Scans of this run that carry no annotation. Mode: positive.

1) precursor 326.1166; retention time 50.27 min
58.9810 : 18 / 71.1010 : 9 / 88.0380 : 8 / 88.9291 : 6 / 117.0341 : 4 / 121.0390 : 3 / 165.1491 : 4 / 182.9981 : 5 / 242.0031 : 100 / 284.0500 : 8

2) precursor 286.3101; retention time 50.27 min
57.0121 : 100 / 68.9891 : 21 / 71.0301 : 23 / 83.1021 : 23 / 85.0430 : 41 / 109.0660 : 23 / 110.9950 : 19 / 125.0500 : 17 / 145.0761 : 19 / 269.9520 : 24

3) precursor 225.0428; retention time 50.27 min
54.9501 : 100 / 56.9470 : 3 / 69.0431 : 2 / 72.9371 : 20 / 83.0490 : 54 / 107.0660 : 3

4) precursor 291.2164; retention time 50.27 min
80.9841 : 8 / 95.0140 : 6 / 104.9941 : 15 / 109.0461 : 10 / 121.0170 : 100 / 122.9820 : 12 / 137.0680 : 12 / 149.0060 : 8 / 197.0401 : 31 / 231.1391 : 9

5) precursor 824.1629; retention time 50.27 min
102.1410 : 20 / 384.3990 : 18 / 400.6700 : 14 / 441.7360 : 17 / 508.8230 : 14 / 510.9700 : 38 / 552.8101 : 100 / 584.8860 : 25 / 765.3561 : 17 / 796.3030 : 18

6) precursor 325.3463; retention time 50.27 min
54.9390 : 27 / 56.9990 : 100 / 68.9220 : 61 / 71.0161 : 53 / 83.0401 : 68 / 85.0800 : 38 / 96.9190 : 55 / 102.0501 : 27 / 109.0770 : 96 / 250.8450 : 36

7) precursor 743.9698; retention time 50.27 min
412.7740 : 35 / 427.7240 : 19 / 454.7831 : 30 / 468.8470 : 15 / 483.8851 : 18 / 496.9110 : 64 / 511.8850 : 69 / 525.7850 : 25 / 538.9090 : 100 / 620.9460 : 96

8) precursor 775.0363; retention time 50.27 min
314.2231 : 43 / 315.2720 : 100 / 383.8151 : 27 / 467.8150 : 31 / 510.0440 : 43 / 513.9730 : 26 / 541.8450 : 27 / 577.9260 : 24 / 605.1010 : 22 / 714.9730 : 34

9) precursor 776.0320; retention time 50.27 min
88.0850 : 24 / 102.1401 : 50 / 469.7810 : 28 / 485.8270 : 30 / 512.9811 : 100 / 516.9641 : 31 / 545.0070 : 27 / 580.8701 : 60 / 593.9440 : 36 / 717.9821 : 58

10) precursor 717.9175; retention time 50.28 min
88.1061 : 47 / 183.9641 : 100 / 426.7320 : 39 / 429.7941 : 42 / 486.8960 : 44 / 497.7220 : 36 / 512.0580 : 46 / 513.8470 : 78 / 538.9761 : 44 / 545.9480 : 39

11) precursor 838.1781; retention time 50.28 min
164.8341 : 13 / 184.1581 : 34 / 468.8440 : 32 / 483.7440 : 15 / 526.1351 : 20 / 552.1631 : 13 / 552.9481 : 100 / 584.8281 : 34 / 648.2280 : 15 / 819.7960 : 18

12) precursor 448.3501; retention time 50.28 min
56.9680 : 33 / 71.0451 : 51 / 73.0670 : 30 / 98.9930 : 37 / 102.0500 : 30 / 148.9921 : 100 / 149.9491 : 70 / 360.0410 : 26 / 361.0150 : 41 / 361.9950 : 92

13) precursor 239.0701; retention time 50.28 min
56.9990 : 24 / 72.9950 : 53 / 88.9980 : 37 / 91.0470 : 59 / 95.0250 : 18 / 104.9700 : 30 / 123.0570 : 13 / 133.0760 : 16 / 211.0770 : 13 / 221.1450 : 100

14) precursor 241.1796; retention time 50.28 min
54.9400 : 59 / 57.0010 : 100 / 68.9400 : 73 / 83.0041 : 52 / 95.0031 : 33 / 97.0550 : 30 / 102.0770 : 64 / 109.0620 : 30 / 185.1810 : 38 / 223.1310 : 40

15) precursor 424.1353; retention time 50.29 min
99.0630 : 100 / 133.1040 : 5 / 254.9651 : 3 / 347.1281 : 3 / 352.0370 : 6 / 352.3751 : 6 / 353.8140 : 16 / 381.7870 : 6 / 382.4100 : 2 / 395.8170 : 3

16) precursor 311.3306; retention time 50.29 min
56.9530 : 8 / 69.0950 : 2 / 73.0470 : 20 / 91.0100 : 17 / 149.0150 : 2 / 221.0981 : 82 / 225.0710 : 44 / 227.1380 : 3 / 238.2420 : 8 / 239.0090 : 100

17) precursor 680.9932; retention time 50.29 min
148.9841 : 53 / 221.1010 : 41 / 239.0411 : 41 / 298.9160 : 42 / 389.0270 : 62 / 472.8401 : 89 / 514.7971 : 76 / 515.4090 : 47 / 529.0591 : 42 / 557.0220 : 100

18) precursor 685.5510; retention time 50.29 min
167.8090 : 8 / 221.9801 : 9 / 355.0020 : 13 / 356.0130 : 10 / 359.1371 : 20 / 359.9930 : 15 / 429.0540 : 16 / 429.9651 : 11 / 430.3831 : 8 / 570.5930 : 100

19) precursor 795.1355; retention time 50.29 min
103.1401 : 32 / 183.9891 : 63 / 440.7440 : 18 / 481.4470 : 18 / 482.7580 : 22 / 510.0311 : 50 / 524.8720 : 21 / 551.9210 : 100 / 556.9440 : 23 / 583.8831 : 29

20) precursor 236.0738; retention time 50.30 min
55.9070 : 13 / 56.9560 : 89 / 58.0261 : 48 / 59.0080 : 17 / 95.0080 : 40 / 102.0920 : 51 / 140.8241 : 31 / 179.1230 : 40 / 180.0300 : 100 / 218.9690 : 98

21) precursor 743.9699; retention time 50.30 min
413.6820 : 46 / 427.7961 : 23 / 455.6831 : 20 / 470.7010 : 25 / 496.8040 : 17 / 497.9630 : 37 / 512.8411 : 67 / 526.9450 : 21 / 539.9050 : 74 / 621.9700 : 100

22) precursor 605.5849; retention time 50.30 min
80.9180 : 24 / 83.1151 : 28 / 95.0930 : 35 / 96.9681 : 24 / 265.2370 : 32 / 299.3460 : 100 / 346.3751 : 97 / 415.7981 : 20 / 570.5681 : 79 / 571.1520 : 18

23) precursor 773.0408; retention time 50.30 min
166.9931 : 58 / 221.0460 : 95 / 225.0671 : 61 / 239.0851 : 78 / 381.7050 : 54 / 507.6870 : 72 / 508.0120 : 81 / 511.9351 : 56 / 539.8210 : 100 / 713.0120 : 90

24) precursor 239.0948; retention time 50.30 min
54.9970 : 21 / 56.9710 : 29 / 73.0080 : 58 / 82.9790 : 29 / 91.0400 : 60 / 103.1350 : 66 / 104.9290 : 44 / 151.0350 : 23 / 183.9650 : 31 / 222.0520 : 100

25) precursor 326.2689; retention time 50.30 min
56.9800 : 12 / 58.9820 : 27 / 71.0841 : 14 / 83.0920 : 6 / 85.0610 : 6 / 88.0820 : 8 / 117.0691 : 7 / 121.1260 : 8 / 183.0930 : 14 / 241.9530 : 100

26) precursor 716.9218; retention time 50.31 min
384.7660 : 32 / 385.8730 : 47 / 427.7921 : 43 / 470.0000 : 27 / 484.8311 : 35 / 511.9240 : 100 / 543.8751 : 39 / 579.9171 : 47 / 592.8320 : 29 / 607.0330 : 63

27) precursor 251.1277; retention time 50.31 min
57.0431 : 12 / 58.9461 : 100 / 95.0700 : 8 / 98.9400 : 21 / 120.0790 : 12 / 148.9991 : 21 / 153.0160 : 6 / 163.0640 : 4 / 177.1320 : 5 / 233.1171 : 10

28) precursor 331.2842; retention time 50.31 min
57.0090 : 22 / 70.9600 : 13 / 91.0671 : 17 / 91.9971 : 12 / 95.0410 : 11 / 96.9990 : 11 / 98.9730 : 100 / 229.0040 : 15 / 271.1280 : 11 / 313.1920 : 14

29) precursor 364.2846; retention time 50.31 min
56.9410 : 11 / 85.0600 : 4 / 88.0820 : 100 / 88.9690 : 2 / 96.9360 : 3 / 101.0370 : 3 / 149.0170 : 13 / 149.9571 : 7 / 219.1271 : 3 / 347.2291 : 3

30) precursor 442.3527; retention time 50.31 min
58.9130 : 61 / 60.0110 : 17 / 98.9710 : 100 / 99.9041 : 66 / 102.1220 : 88 / 117.0430 : 31 / 175.0920 : 18 / 353.1350 : 34 / 356.8790 : 52 / 414.1150 : 13

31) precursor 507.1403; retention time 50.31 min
88.0981 : 15 / 122.9570 : 100 / 123.9560 : 25 / 311.2161 : 11 / 353.6610 : 47 / 370.3151 : 11 / 381.8230 : 82 / 423.6981 : 21 / 465.9100 : 42 / 479.9171 : 13

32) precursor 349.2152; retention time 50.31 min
56.9841 : 11 / 60.0460 : 4 / 88.0840 : 30 / 102.1210 : 100 / 119.1380 : 4 / 147.0930 : 40 / 148.9831 : 12 / 212.7970 : 3 / 213.2720 : 3 / 229.0220 : 11

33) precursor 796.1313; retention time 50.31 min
102.1240 : 100 / 103.0010 : 3 / 184.0010 : 5 / 426.8240 : 2 / 468.6790 : 3 / 510.8090 : 3 / 525.8930 : 5 / 552.9020 : 12 / 557.8691 : 3 / 584.9210 : 10

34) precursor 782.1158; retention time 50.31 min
86.0500 : 6 / 88.1100 : 35 / 184.0730 : 100 / 468.7801 : 5 / 483.9360 : 3 / 510.8120 : 5 / 525.9191 : 9 / 553.0300 : 17 / 584.9481 : 13 / 599.5620 : 3

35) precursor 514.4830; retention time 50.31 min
88.0800 : 100 / 89.0390 : 21 / 102.0970 : 6 / 121.0390 : 3 / 202.0901 : 2 / 356.9481 : 2 / 399.6800 : 5

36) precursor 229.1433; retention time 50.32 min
55.0190 : 9 / 56.9730 : 4 / 69.0140 : 21 / 88.0490 : 8 / 95.0780 : 5 / 100.0161 : 100 / 105.0971 : 4 / 114.0820 : 13 / 115.0760 : 9 / 150.9160 : 4

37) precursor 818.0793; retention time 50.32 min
184.0600 : 56 / 385.0731 : 51 / 443.0070 : 43 / 495.8661 : 41 / 510.8911 : 74 / 526.0430 : 64 / 526.6710 : 40 / 527.1041 : 51 / 552.9250 : 100 / 584.9150 : 46

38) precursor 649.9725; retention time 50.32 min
381.9951 : 68 / 399.9870 : 53 / 423.8060 : 65 / 438.7631 : 56 / 480.8071 : 87 / 499.1320 : 56 / 549.7230 : 52 / 550.1190 : 100 / 582.0120 : 57 / 649.9771 : 61

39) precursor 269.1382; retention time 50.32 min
54.9490 : 41 / 55.9640 : 11 / 56.9130 : 16 / 68.9600 : 7 / 71.1000 : 8 / 99.1011 : 100 / 100.0420 : 67 / 103.0251 : 5 / 158.0320 : 15 / 228.0810 : 5

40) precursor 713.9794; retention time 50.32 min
382.7490 : 72 / 397.7180 : 28 / 424.7631 : 94 / 439.7480 : 42 / 466.8560 : 41 / 481.7890 : 28 / 508.9380 : 100 / 512.8691 : 35 / 576.9351 : 71 / 603.9980 : 46

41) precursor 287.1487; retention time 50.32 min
54.9351 : 12 / 68.9171 : 20 / 72.9591 : 10 / 81.0991 : 12 / 95.1161 : 10 / 98.9730 : 100 / 111.1360 : 31 / 124.9741 : 9 / 161.0041 : 10 / 269.1310 : 16

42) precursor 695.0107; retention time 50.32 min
148.9600 : 25 / 167.0340 : 43 / 221.0630 : 70 / 225.0201 : 83 / 239.0950 : 100 / 295.1340 : 69 / 299.0031 : 61 / 369.0530 : 44 / 513.9650 : 16 / 555.9960 : 22

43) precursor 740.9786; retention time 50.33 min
183.9900 : 83 / 185.1480 : 32 / 186.0710 : 26 / 409.9571 : 41 / 426.8450 : 24 / 493.7471 : 46 / 535.9520 : 100 / 544.8050 : 23 / 617.9140 : 90 / 618.3590 : 24

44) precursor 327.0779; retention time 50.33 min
73.0330 : 5 / 91.0191 : 8 / 99.0280 : 13 / 221.1210 : 58 / 225.0331 : 32 / 227.0400 : 5 / 233.9731 : 6 / 238.2630 : 5 / 239.0390 : 100 / 243.9940 : 6

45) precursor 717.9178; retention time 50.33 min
88.0491 : 100 / 430.7331 : 38 / 457.9860 : 26 / 486.9410 : 25 / 500.8161 : 35 / 514.8820 : 39 / 518.8721 : 29 / 525.8060 : 52 / 582.8441 : 25 / 609.7031 : 29

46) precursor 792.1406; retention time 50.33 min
121.0620 : 34 / 184.1740 : 32 / 315.2310 : 76 / 438.7720 : 51 / 522.9620 : 52 / 549.9930 : 100 / 581.6660 : 65 / 582.1610 : 61 / 598.9970 : 30 / 776.4141 : 31

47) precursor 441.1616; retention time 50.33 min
88.1000 : 4 / 99.0650 : 100 / 102.0521 : 8 / 111.0250 : 3 / 181.1110 : 3 / 352.1581 : 40 / 356.9580 : 11 / 370.6770 : 8 / 381.2440 : 3 / 423.2300 : 3

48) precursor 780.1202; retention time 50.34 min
87.9980 : 100 / 147.0460 : 39 / 184.0470 : 68 / 430.7870 : 32 / 515.0671 : 40 / 523.9590 : 31 / 550.8380 : 26 / 582.9460 : 61 / 597.4920 : 81 / 721.6350 : 35

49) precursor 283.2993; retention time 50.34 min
55.0420 : 11 / 88.0790 : 37 / 142.0641 : 100

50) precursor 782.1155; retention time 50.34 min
88.0780 : 19 / 124.9570 : 2 / 184.0750 : 100 / 470.7511 : 5 / 485.0680 : 2 / 555.0551 : 12 / 587.0641 : 9

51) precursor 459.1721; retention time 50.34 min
72.9450 : 33 / 148.9931 : 56 / 158.9940 : 37 / 166.9370 : 38 / 221.0170 : 42 / 221.9790 : 58 / 225.0441 : 100 / 225.9841 : 68 / 240.0180 : 57 / 300.1350 : 71

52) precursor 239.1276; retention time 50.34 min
57.0140 : 27 / 73.0091 : 27 / 80.9201 : 7 / 89.0750 : 25 / 91.1000 : 62 / 105.0310 : 33 / 119.1520 : 10 / 123.1421 : 16 / 193.1920 : 10 / 221.1001 : 100

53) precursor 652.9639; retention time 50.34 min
355.0310 : 22 / 386.6561 : 29 / 429.4580 : 41 / 445.0870 : 33 / 445.6940 : 35 / 471.7060 : 54 / 513.8701 : 54 / 528.7930 : 45 / 555.9910 : 100 / 588.1310 : 47

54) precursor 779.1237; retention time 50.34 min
88.0510 : 100 / 102.0420 : 46 / 512.0020 : 52 / 512.9750 : 65 / 513.9590 : 93 / 517.9390 : 46 / 546.0670 : 42 / 549.9410 : 72 / 581.9540 : 91 / 719.0500 : 49

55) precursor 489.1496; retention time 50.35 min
74.0990 : 29 / 91.0650 : 26 / 104.9570 : 100 / 123.0050 : 74 / 149.0160 : 19 / 400.9440 : 35 / 410.9690 : 54 / 411.3391 : 43 / 418.8550 : 75 / 419.2700 : 23

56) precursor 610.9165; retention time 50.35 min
221.0770 : 26 / 284.9921 : 18 / 285.8080 : 20 / 299.1371 : 22 / 355.0311 : 71 / 356.0490 : 100 / 356.6761 : 20 / 426.9150 : 18 / 468.6860 : 24 / 483.8270 : 27

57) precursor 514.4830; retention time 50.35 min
74.0311 : 23 / 118.9790 : 67 / 127.0880 : 33 / 355.2850 : 100 / 358.6950 : 47 / 359.0690 : 35 / 386.4120 : 50 / 386.8420 : 20 / 402.8761 : 28 / 421.9300 : 22

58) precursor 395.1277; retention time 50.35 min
56.9890 : 38 / 80.9790 : 31 / 105.0420 : 23 / 121.0500 : 94 / 197.0740 : 80 / 225.0970 : 100 / 238.9561 : 17 / 301.1500 : 57 / 352.7110 : 31 / 359.7850 : 17

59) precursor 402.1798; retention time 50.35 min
99.0311 : 100 / 100.0410 : 40 / 221.0670 : 32 / 222.0350 : 40 / 225.0780 : 61 / 226.0180 : 88 / 239.1100 : 42 / 239.9861 : 50 / 296.0891 : 67 / 300.1100 : 32

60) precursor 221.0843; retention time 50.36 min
73.0021 : 22 / 74.9731 : 11 / 91.0400 : 29 / 91.9840 : 4 / 93.0670 : 13 / 95.0431 : 4 / 121.1510 : 4 / 148.9520 : 100 / 177.0460 : 7 / 209.0820 : 9

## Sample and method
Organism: Homo sapiens
MS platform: Orbitrap Eclipse
Study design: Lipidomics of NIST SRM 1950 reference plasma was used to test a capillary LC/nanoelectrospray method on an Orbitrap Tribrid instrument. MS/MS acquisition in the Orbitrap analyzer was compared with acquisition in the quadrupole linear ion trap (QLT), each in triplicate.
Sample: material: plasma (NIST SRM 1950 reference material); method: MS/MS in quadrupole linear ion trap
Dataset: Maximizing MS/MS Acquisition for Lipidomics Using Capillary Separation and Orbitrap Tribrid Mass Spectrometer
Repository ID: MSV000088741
